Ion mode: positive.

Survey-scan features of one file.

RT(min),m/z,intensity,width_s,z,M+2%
11.89,236.941,5.1e0,9,-,-
11.90,102.088,8.1e0,14,-,-
11.90,153.124,6.1e0,6,-,-
11.90,121.957,5.1e0,11,-,-
11.92,455.365,3.0e0,10,-,-
11.94,142.989,1.6e1,13,-,-
11.94,144.976,1.1e1,8,-,-
11.94,183.927,7.1e0,5,-,-
11.94,149.020,7.1e0,8,-,-
11.95,112.516,7.1e0,8,-,-
11.95,102.069,3.4e0,9,-,-
11.97,241.884,1.7e1,7,-,-
11.97,100.958,1.6e1,9,-,-
11.97,297.078,1.6e1,10,-,-
11.97,391.281,1.2e1,21,-,-
11.97,335.274,1.2e1,8,-,-
11.97,401.291,6.6e0,5,-,-
11.99,187.923,1.9e1,21,-,-
11.99,135.968,1.0e1,8,-,-
11.99,102.092,5.1e0,6,-,-
12.00,410.343,1.5e1,7,-,-
12.00,396.325,1.3e1,8,-,-
12.00,263.902,4.1e0,9,-,-
12.02,140.947,1.2e1,9,-,-
12.02,119.959,7.8e0,6,-,-
12.04,154.967,1.8e1,21,-,-
12.04,245.875,1.8e1,10,-,-
12.04,153.958,1.3e1,11,-,-
12.09,137.963,2.0e1,18,-,-
12.09,185.923,1.5e1,10,-,-
12.09,183.923,7.1e0,8,-,-
12.09,401.298,5.1e0,7,-,-
12.11,102.097,5.1e0,11,-,-
12.12,112.516,1.8e1,11,-,-
12.12,147.941,1.6e1,8,-,-
12.12,188.980,9.8e0,4,-,-
12.14,116.968,7.3e0,10,-,-
12.14,211.427,5.1e0,6,-,-
12.14,371.304,3.0e0,8,-,-
12.16,135.968,1.9e1,6,-,-
12.17,109.514,1.2e1,9,-,-
12.17,108.516,1.1e1,37,-,-
12.17,256.911,7.1e0,10,-,-
12.19,118.965,1.0e1,8,-,-
12.19,297.083,1.0e1,9,-,-
12.21,103.959,1.0e1,3,-,-
12.21,272.881,5.1e0,8,-,-
12.23,116.966,1.1e1,12,-,-
12.24,291.888,1.3e1,10,-,-
12.24,125.968,9.1e0,7,-,-
12.24,102.007,5.1e0,17,-,-
12.28,137.962,2.0e1,17,-,-
12.29,241.885,1.9e1,16,-,-
12.29,187.922,1.8e1,6,-,-
12.29,109.969,9.1e0,5,-,-
12.29,102.010,7.1e0,7,-,-
12.31,185.919,1.0e1,7,-,-
12.31,108.961,7.1e0,6,-,-
12.34,140.951,1.2e1,8,-,-
12.34,185.985,9.1e0,5,-,-
12.34,178.992,7.1e0,8,-,-
12.36,252.859,1.2e1,6,-,-
12.38,147.952,1.3e1,4,-,-
12.40,103.962,8.1e0,15,-,-
12.40,124.960,6.9e0,7,-,-
12.40,556.450,6.1e0,7,-,-
12.41,391.282,1.6e1,6,-,-
12.41,128.031,1.1e1,10,-,-
12.41,146.958,8.1e0,7,-,-
12.41,121.957,5.1e0,10,-,-
12.43,149.931,1.1e1,12,-,-
12.46,142.992,2.1e1,20,-,-
12.48,281.043,8.1e0,27,-,-
12.48,167.050,6.1e0,6,-,-
12.50,298.083,1.7e1,6,-,-
12.50,109.972,7.1e0,10,-,-
12.50,188.974,6.1e0,9,-,-
12.51,276.052,2.1e1,6,-,-
12.51,205.083,2.1e1,12,-,-
12.51,245.885,1.8e1,10,-,-
12.53,281.883,5.1e0,8,-,-
12.55,141.985,1.8e1,13,-,-
12.55,140.951,1.2e1,5,-,-
12.55,284.908,1.1e1,9,-,-
12.55,185.921,9.1e0,6,-,-
12.55,116.970,6.1e0,8,-,-
12.55,108.961,6.1e0,18,-,-
12.55,109.512,5.1e0,8,-,-
12.57,381.083,2.0e1,9,-,-
12.57,102.088,7.1e0,6,-,-
12.58,101.069,2.1e1,15,-,-
12.58,142.986,1.8e1,10,-,-
12.58,125.964,7.1e0,12,-,-
12.58,161.968,7.1e0,10,-,-
12.58,383.070,5.1e0,7,-,-
12.60,241.881,1.9e1,10,-,-
12.60,293.886,1.4e1,34,-,-
12.60,313.910,1.2e1,11,-,-
12.63,147.954,9.9e0,9,-,-
12.65,128.027,6.8e0,11,-,-
